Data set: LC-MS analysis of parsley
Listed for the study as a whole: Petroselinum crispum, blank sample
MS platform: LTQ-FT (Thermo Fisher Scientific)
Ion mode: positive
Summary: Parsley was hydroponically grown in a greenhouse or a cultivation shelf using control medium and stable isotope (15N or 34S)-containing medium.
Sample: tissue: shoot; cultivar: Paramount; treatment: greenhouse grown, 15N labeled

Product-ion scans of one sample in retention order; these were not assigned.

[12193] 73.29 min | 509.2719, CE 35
Peak m/z | Intensity
185.063 | 38
203.103 | 100
245.199 | 3
253.046 | 4
259.036 | 96
265.222 | 5
277.212 | 4
287.043 | 3
297.156 | 5
306.956 | 4
321.088 | 4
329.381 | 14
333.119 | 4
347.216 | 71
348.287 | 3
363.329 | 4
364.927 | 3
379.430 | 3
383.185 | 4
384.155 | 4
395.169 | 4
401.281 | 15
403.364 | 6
409.720 | 4
421.113 | 8
423.337 | 3
438.502 | 4
447.272 | 3
449.484 | 11
451.407 | 17
453.082 | 5
463.381 | 12
465.281 | 7
473.327 | 5
490.977 | 28
492.003 | 7

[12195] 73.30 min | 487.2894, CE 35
Peak m/z | Intensity
171.932 | 14
183.131 | 18
204.789 | 11
206.215 | 10
250.947 | 15
257.288 | 11
266.155 | 20
297.313 | 9
300.263 | 16
305.148 | 31
325.243 | 9
339.350 | 9
361.159 | 74
374.334 | 13
396.308 | 78
402.470 | 12
414.300 | 30
427.355 | 10
432.220 | 21
437.215 | 22
441.284 | 16
442.088 | 26
452.290 | 33
453.317 | 19
457.284 | 19
469.343 | 20
470.382 | 100
471.176 | 15
474.062 | 12

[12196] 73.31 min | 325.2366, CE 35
Peak m/z | Intensity
121.094 | 3
121.995 | 3
124.041 | 3
134.975 | 3
136.110 | 4
146.016 | 2
149.102 | 3
150.129 | 4
160.150 | 4
174.040 | 4
205.113 | 3
206.212 | 5
215.142 | 13
216.178 | 50
233.156 | 33
234.252 | 100
236.292 | 4
251.073 | 4
252.234 | 9
269.227 | 9
270.186 | 13
284.157 | 2
290.297 | 4
308.177 | 72
309.113 | 4

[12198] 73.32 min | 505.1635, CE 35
Peak m/z | Intensity
147.138 | 3
149.049 | 3
200.047 | 2
234.017 | 2
253.239 | 22
254.026 | 28
263.173 | 100
263.814 | 20
274.760 | 8
282.235 | 4
284.178 | 4
293.143 | 4
299.210 | 5
300.866 | 2
302.145 | 9
312.782 | 3
325.081 | 2
326.292 | 2
349.003 | 2
356.381 | 2
379.133 | 2
398.698 | 9
402.399 | 3
410.327 | 9
425.381 | 5
443.306 | 2
446.478 | 4
454.692 | 4
457.164 | 4
469.247 | 11
488.372 | 10
496.876 | 4

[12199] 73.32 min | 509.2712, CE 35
Peak m/z | Intensity
153.019 | 4
184.998 | 35
203.066 | 100
203.831 | 5
205.214 | 4
253.083 | 4
254.083 | 4
256.128 | 5
259.109 | 73
267.172 | 4
307.797 | 4
329.324 | 9
337.209 | 11
347.368 | 68
348.326 | 8
367.309 | 4
379.101 | 7
389.302 | 6
401.321 | 10
413.285 | 7
419.373 | 4
420.265 | 4
421.325 | 6
422.981 | 4
431.378 | 4
435.300 | 11
439.423 | 4
446.123 | 6
449.414 | 4
451.278 | 11
453.326 | 20
463.216 | 13
465.099 | 6
473.351 | 12
479.332 | 5
491.294 | 38

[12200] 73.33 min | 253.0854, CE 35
Peak m/z | Intensity
102.978 | 5
103.900 | 4
129.048 | 12
129.955 | 11
131.002 | 6
151.016 | 63
151.947 | 100
153.017 | 81
154.204 | 2
167.021 | 3
169.036 | 9
177.229 | 5
180.087 | 3
181.000 | 3
183.110 | 5
186.174 | 3
195.155 | 4
198.154 | 6
199.162 | 5
208.235 | 3
211.811 | 3
212.966 | 3
226.206 | 5
227.063 | 14
237.129 | 6
237.910 | 3
239.127 | 22
240.095 | 24

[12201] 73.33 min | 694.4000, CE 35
Peak m/z | Intensity
232.124 | 18
243.271 | 13
254.160 | 14
270.998 | 19
335.359 | 8
352.995 | 100
353.675 | 15
362.079 | 10
414.211 | 13
425.413 | 10
463.406 | 9
479.705 | 10
486.339 | 19
493.516 | 8
497.280 | 31
501.127 | 10
503.353 | 8
512.300 | 9
514.206 | 39
515.185 | 20
532.581 | 10
547.319 | 41
551.563 | 24
561.734 | 36
564.102 | 8
567.852 | 20
574.177 | 9
582.867 | 12
620.161 | 20
634.560 | 11
647.051 | 10
652.106 | 10
659.262 | 47
662.209 | 10
675.844 | 98
676.482 | 62

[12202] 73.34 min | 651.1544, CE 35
Peak m/z | Intensity
271.059 | 100
398.871 | 3
432.959 | 5
439.254 | 3
475.262 | 3
519.099 | 61
524.487 | 28
565.148 | 5

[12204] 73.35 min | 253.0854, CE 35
Peak m/z | Intensity
103.005 | 3
104.004 | 5
128.838 | 14
130.068 | 27
130.941 | 8
141.040 | 3
142.932 | 3
147.145 | 3
150.992 | 73
151.967 | 94
153.043 | 100
153.991 | 3
165.909 | 2
167.095 | 4
168.124 | 2
171.049 | 4
181.124 | 3
182.925 | 3
185.214 | 3
190.953 | 2
195.192 | 3
197.239 | 2
198.065 | 6
199.149 | 5
210.967 | 4
212.059 | 3
226.133 | 5
227.227 | 14
237.146 | 7
239.057 | 20
240.120 | 34

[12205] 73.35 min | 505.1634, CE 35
Peak m/z | Intensity
181.032 | 18
237.049 | 28
253.147 | 12
254.145 | 17
263.191 | 87
264.118 | 100
270.864 | 15
275.178 | 18
279.229 | 17
283.078 | 38
285.233 | 23
299.187 | 19
305.174 | 21
307.080 | 16
307.892 | 12
319.111 | 22
325.214 | 18
341.397 | 45
344.161 | 39
361.399 | 12
373.200 | 16
391.314 | 17
399.330 | 45
409.214 | 16
417.349 | 19
419.276 | 16
427.917 | 16
445.045 | 22
447.368 | 90
449.379 | 31
451.177 | 39
461.743 | 22
463.277 | 43
488.407 | 58
489.493 | 80
498.756 | 13

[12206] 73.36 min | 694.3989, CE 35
Peak m/z | Intensity
222.142 | 6
261.299 | 17
267.031 | 10
310.992 | 7
335.417 | 17
337.951 | 8
348.082 | 11
353.182 | 100
377.215 | 10
401.304 | 7
406.261 | 5
433.455 | 10
441.217 | 10
442.128 | 53
464.500 | 6
465.233 | 8
478.527 | 6
497.229 | 7
513.793 | 8
514.827 | 17
522.279 | 13
532.523 | 7
550.136 | 7
552.305 | 12
560.314 | 6
587.458 | 6
596.033 | 7
604.533 | 11
605.819 | 5
620.535 | 11
633.455 | 5
648.103 | 7
650.790 | 6
666.288 | 20
676.200 | 77
677.358 | 15

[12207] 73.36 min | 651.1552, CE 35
Peak m/z | Intensity
271.021 | 100
399.115 | 2
433.109 | 5
439.200 | 2
453.351 | 3
475.198 | 4
519.078 | 65
524.440 | 39
525.196 | 3
564.990 | 6

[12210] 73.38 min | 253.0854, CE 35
Peak m/z | Intensity
103.076 | 3
103.931 | 2
128.987 | 7
130.098 | 14
130.932 | 4
150.974 | 57
151.932 | 100
152.970 | 73
153.958 | 2
167.087 | 2
168.979 | 2
180.102 | 3
184.022 | 3
186.235 | 4
195.132 | 2
197.032 | 4
197.957 | 6
199.169 | 3
209.076 | 3
210.069 | 2
211.115 | 2
226.157 | 10
227.149 | 12
239.071 | 14
240.113 | 25

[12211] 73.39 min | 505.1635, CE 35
Peak m/z | Intensity
234.934 | 14
253.178 | 100
254.113 | 83
255.199 | 45
269.269 | 30
271.020 | 30
279.187 | 12
285.019 | 15
295.112 | 15
307.269 | 47
315.196 | 12
335.294 | 45
336.903 | 20
350.981 | 31
359.050 | 24
363.204 | 17
377.907 | 14
389.920 | 13
401.763 | 23
403.257 | 33
405.667 | 20
406.365 | 11
407.286 | 13
409.211 | 23
419.400 | 33
433.346 | 18
445.400 | 26
447.398 | 25
460.858 | 32
461.471 | 19
473.128 | 19
475.102 | 12
488.486 | 65
489.403 | 98
490.442 | 12
497.843 | 16

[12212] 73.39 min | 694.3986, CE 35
Peak m/z | Intensity
263.163 | 9
281.232 | 19
326.061 | 8
327.141 | 5
335.102 | 9
341.877 | 5
353.150 | 100
361.032 | 5
381.007 | 7
384.103 | 6
386.688 | 7
387.357 | 6
417.353 | 9
441.861 | 9
447.479 | 5
482.292 | 7
497.385 | 26
502.253 | 5
505.499 | 10
506.208 | 13
513.898 | 5
515.010 | 9
520.304 | 7
521.247 | 8
525.402 | 5
545.481 | 7
551.551 | 5
552.570 | 4
560.198 | 7
596.322 | 9
621.748 | 10
640.657 | 12
673.178 | 11
675.841 | 16
676.688 | 20
678.189 | 6

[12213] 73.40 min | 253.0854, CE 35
Peak m/z | Intensity
129.001 | 10
150.968 | 100
152.075 | 6
167.191 | 9
169.208 | 3
179.093 | 5
185.136 | 5
197.097 | 5
225.115 | 14
238.140 | 21
253.086 | 72

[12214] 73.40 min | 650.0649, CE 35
Peak m/z | Intensity
307.981 | 4
311.103 | 2
352.127 | 12
375.294 | 3
398.055 | 100
441.334 | 2
464.171 | 2
465.391 | 2
524.049 | 77
534.540 | 3
547.331 | 2
552.265 | 3
575.400 | 6
577.058 | 4
578.272 | 2
604.081 | 17
622.133 | 4
631.330 | 11
632.417 | 5

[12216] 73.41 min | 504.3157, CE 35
Peak m/z | Intensity
179.173 | 45
252.270 | 50
279.238 | 41
301.275 | 66
347.236 | 100
356.235 | 39
357.226 | 27
383.975 | 72
430.830 | 33
470.328 | 24

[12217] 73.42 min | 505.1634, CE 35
Peak m/z | Intensity
198.100 | 12
210.909 | 24
215.185 | 23
254.239 | 60
255.106 | 100
263.855 | 54
270.327 | 12
277.228 | 15
282.720 | 13
295.325 | 15
302.234 | 18
303.080 | 41
324.790 | 19
334.728 | 27
343.164 | 22
345.109 | 12
361.292 | 10
388.006 | 18
389.148 | 12
390.106 | 16
398.392 | 42
407.455 | 14
408.789 | 38
419.420 | 58
432.351 | 10
433.066 | 25
445.387 | 23
446.682 | 11
447.333 | 87
448.286 | 14
449.455 | 90
453.371 | 22
455.069 | 14
461.118 | 39
470.783 | 10
488.902 | 71

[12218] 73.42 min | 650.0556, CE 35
Peak m/z | Intensity
255.087 | 3
270.928 | 2
308.193 | 7
326.007 | 3
351.961 | 10
398.023 | 100
501.426 | 2
524.118 | 49
577.540 | 2
603.857 | 13
631.401 | 8

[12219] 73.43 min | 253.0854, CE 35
Peak m/z | Intensity
102.871 | 3
122.842 | 2
128.988 | 14
150.931 | 100
152.079 | 3
179.098 | 2
183.084 | 2
185.040 | 4
197.180 | 3
225.164 | 11
238.147 | 12

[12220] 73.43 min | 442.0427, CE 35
Peak m/z | Intensity
128.122 | 10
137.038 | 8
181.041 | 7
205.070 | 22
208.997 | 15
213.240 | 9
254.262 | 8
269.194 | 17
273.071 | 7
278.945 | 17
283.204 | 10
295.221 | 15
300.050 | 7
300.765 | 7
310.295 | 15
315.155 | 22
319.135 | 25
341.337 | 8
355.016 | 7
363.314 | 7
367.097 | 47
368.103 | 25
369.062 | 14
381.283 | 15
382.335 | 39
383.290 | 11
385.149 | 11
385.977 | 15
396.232 | 9
401.387 | 7
406.322 | 14
411.463 | 12
423.312 | 100
424.243 | 76
424.872 | 21
426.004 | 7

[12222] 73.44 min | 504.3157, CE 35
Peak m/z | Intensity
266.318 | 27
296.259 | 17
309.185 | 31
322.994 | 28
344.383 | 17
373.438 | 18
397.347 | 33
417.205 | 31
418.368 | 12
458.266 | 38
460.455 | 100
461.342 | 14
486.477 | 21
487.190 | 21

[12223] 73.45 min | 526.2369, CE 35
Peak m/z | Intensity
178.919 | 3
194.068 | 4
227.164 | 12
246.032 | 3
252.816 | 16
262.888 | 5
267.090 | 4
274.000 | 7
274.904 | 19
284.269 | 6
293.263 | 7
295.153 | 7
296.337 | 5
303.098 | 6
308.746 | 10
315.327 | 4
327.221 | 4
353.156 | 20
376.447 | 4
379.129 | 4
392.319 | 13
396.312 | 6
400.415 | 100
411.877 | 10
413.415 | 26
424.744 | 3
436.659 | 9
440.937 | 4
450.524 | 4
463.791 | 7
466.197 | 12
480.377 | 8
490.134 | 11
502.390 | 5
508.213 | 39
509.153 | 22

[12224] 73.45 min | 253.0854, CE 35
Peak m/z | Intensity
129.006 | 8
141.058 | 5
150.920 | 100
167.051 | 3
197.151 | 3
209.856 | 3
225.145 | 10
238.063 | 11

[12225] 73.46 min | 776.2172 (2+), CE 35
Peak m/z | Intensity
241.192 | 33
253.057 | 19
286.568 | 34
323.287 | 23
325.064 | 49
370.283 | 19
399.630 | 30
400.288 | 19
413.221 | 25
447.355 | 15
478.901 | 18
480.252 | 30
492.268 | 21
506.464 | 32
523.891 | 26
534.523 | 100
561.426 | 18
604.123 | 18
607.372 | 38
608.295 | 16
627.739 | 39
643.257 | 21
650.247 | 41
671.612 | 50
685.393 | 47
687.401 | 76
712.045 | 19
713.598 | 23
743.185 | 31
746.314 | 19
752.710 | 45
757.958 | 67
759.328 | 20
794.473 | 38
1273.053 | 42
1512.951 | 30

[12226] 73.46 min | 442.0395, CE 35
Peak m/z | Intensity
128.980 | 10
137.071 | 8
168.988 | 5
171.196 | 5
187.012 | 5
209.119 | 25
219.028 | 14
235.214 | 13
251.069 | 7
283.271 | 18
284.827 | 10
291.269 | 5
293.329 | 15
295.094 | 7
300.193 | 6
310.713 | 11
312.161 | 9
315.148 | 14
319.285 | 10
321.137 | 9
325.049 | 33
326.065 | 18
333.387 | 10
342.328 | 11
351.110 | 5
367.183 | 13
380.813 | 20
383.452 | 17
385.831 | 8
395.234 | 15
405.166 | 11
413.844 | 15
419.158 | 5
423.271 | 100
424.391 | 9
437.526 | 5

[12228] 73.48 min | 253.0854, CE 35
Peak m/z | Intensity
104.971 | 3
107.032 | 2
129.040 | 8
151.058 | 100
169.145 | 3
179.138 | 4
185.098 | 6
225.162 | 8
238.228 | 22
239.143 | 3
253.088 | 48

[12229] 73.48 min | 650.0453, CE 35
Peak m/z | Intensity
307.971 | 5
352.059 | 11
398.042 | 100
524.152 | 24
603.971 | 14
631.483 | 3

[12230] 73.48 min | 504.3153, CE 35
Peak m/z | Intensity
184.109 | 30
346.119 | 27
351.364 | 20
395.070 | 28
432.258 | 53
447.242 | 20
460.344 | 34
469.369 | 14
487.467 | 100
501.021 | 14

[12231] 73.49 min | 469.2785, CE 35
Peak m/z | Intensity
145.056 | 6
157.167 | 8
163.198 | 9
171.208 | 7
173.035 | 5
175.100 | 7
207.083 | 6
215.083 | 17
227.144 | 8
233.207 | 19
247.063 | 4
251.269 | 7
255.114 | 5
263.073 | 13
265.274 | 5
285.179 | 8
305.258 | 7
307.170 | 100
317.234 | 5
325.162 | 5
331.181 | 12
341.325 | 9
343.393 | 6
349.146 | 13
354.754 | 4
359.183 | 19
377.226 | 10
379.325 | 8
381.288 | 14
391.323 | 8
403.131 | 4
407.434 | 5
411.124 | 7
415.389 | 33
433.370 | 34
451.209 | 51

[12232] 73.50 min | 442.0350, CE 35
Peak m/z | Intensity
153.114 | 11
161.172 | 10
190.105 | 16
195.240 | 10
196.872 | 13
237.031 | 22
251.108 | 13
253.962 | 10
257.189 | 8
265.192 | 17
266.076 | 8
267.041 | 12
277.274 | 8
289.119 | 8
307.167 | 10
310.201 | 8
321.167 | 8
324.296 | 11
327.993 | 44
339.359 | 8
353.360 | 12
364.951 | 18
367.944 | 36
368.852 | 12
379.164 | 14
395.265 | 37
397.114 | 14
398.069 | 20
401.389 | 19
405.163 | 17
406.217 | 12
407.205 | 34
422.240 | 13
423.417 | 100
424.372 | 26
432.666 | 12

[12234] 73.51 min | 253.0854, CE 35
Peak m/z | Intensity
104.878 | 2
128.920 | 12
150.944 | 100
152.023 | 4
166.912 | 4
169.087 | 6
197.085 | 6
210.194 | 3
225.197 | 6
238.167 | 20
239.083 | 5
250.939 | 3

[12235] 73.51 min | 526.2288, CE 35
Peak m/z | Intensity
183.209 | 4
185.224 | 4
251.077 | 5
259.204 | 3
271.947 | 3
281.353 | 6
286.211 | 4
300.184 | 5
302.330 | 9
303.998 | 13
318.109 | 4
324.298 | 4
350.272 | 5
363.421 | 8
365.231 | 6
383.234 | 7
394.412 | 3
399.113 | 45
399.966 | 100
400.742 | 23
408.741 | 15
409.445 | 13
433.196 | 10
437.824 | 16
439.118 | 12
447.880 | 5
452.185 | 3
454.937 | 15
496.108 | 4
499.229 | 6
506.363 | 4
507.041 | 6
507.901 | 22
508.776 | 9
509.610 | 8
512.176 | 5

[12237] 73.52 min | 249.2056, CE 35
Peak m/z | Intensity
78.997 | 3
100.932 | 3
114.846 | 31
116.854 | 9
135.086 | 9
157.155 | 4
161.001 | 4
172.939 | 100
181.155 | 2
189.092 | 5
205.023 | 3
206.996 | 4
221.107 | 20
230.943 | 30
242.123 | 9

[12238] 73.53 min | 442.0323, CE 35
Peak m/z | Intensity
165.038 | 10
175.172 | 15
197.239 | 13
205.136 | 20
220.826 | 12
235.023 | 15
240.098 | 10
241.042 | 19
252.038 | 13
259.162 | 9
269.156 | 14
292.171 | 17
295.242 | 24
305.202 | 10
311.175 | 22
315.125 | 21
318.973 | 11
323.316 | 18
337.044 | 23
341.023 | 12
342.102 | 22
353.217 | 10
367.788 | 39
381.367 | 22
383.218 | 33
386.956 | 24
398.459 | 8
399.896 | 17
406.996 | 15
409.360 | 12
419.488 | 46
421.486 | 12
423.359 | 100
424.337 | 73
427.023 | 14
433.350 | 9

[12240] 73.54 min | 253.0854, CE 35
Peak m/z | Intensity
129.039 | 13
150.949 | 100
151.937 | 4
167.202 | 3
179.133 | 2
197.137 | 4
225.136 | 13
238.114 | 21
239.006 | 6

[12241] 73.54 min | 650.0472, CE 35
Peak m/z | Intensity
308.058 | 4
352.044 | 12
398.028 | 100
524.073 | 16
603.863 | 14
621.872 | 3

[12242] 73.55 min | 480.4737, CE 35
Peak m/z | Intensity
149.175 | 11
177.148 | 11
185.090 | 10
252.740 | 8
261.105 | 12
264.055 | 7
286.324 | 7
291.246 | 10
299.126 | 93
300.071 | 8
305.109 | 26
319.393 | 6
327.212 | 22
335.164 | 6
337.352 | 6
349.387 | 7
351.326 | 7
355.164 | 7
376.391 | 12
379.212 | 11
392.400 | 6
400.262 | 8
409.342 | 14
410.355 | 12
418.255 | 13
419.363 | 32
422.683 | 38
434.788 | 7
437.445 | 22
444.322 | 16
449.507 | 16
452.243 | 9
453.487 | 16
462.410 | 62
463.244 | 100
465.133 | 7

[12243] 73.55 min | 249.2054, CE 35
Peak m/z | Intensity
81.011 | 7
109.099 | 3
115.081 | 35
117.005 | 20
154.953 | 3
166.853 | 4
172.996 | 100
174.966 | 10
182.944 | 4
188.774 | 6
193.045 | 3
203.050 | 7
205.180 | 6
207.070 | 23
217.126 | 9
220.844 | 5
230.886 | 8
234.196 | 8
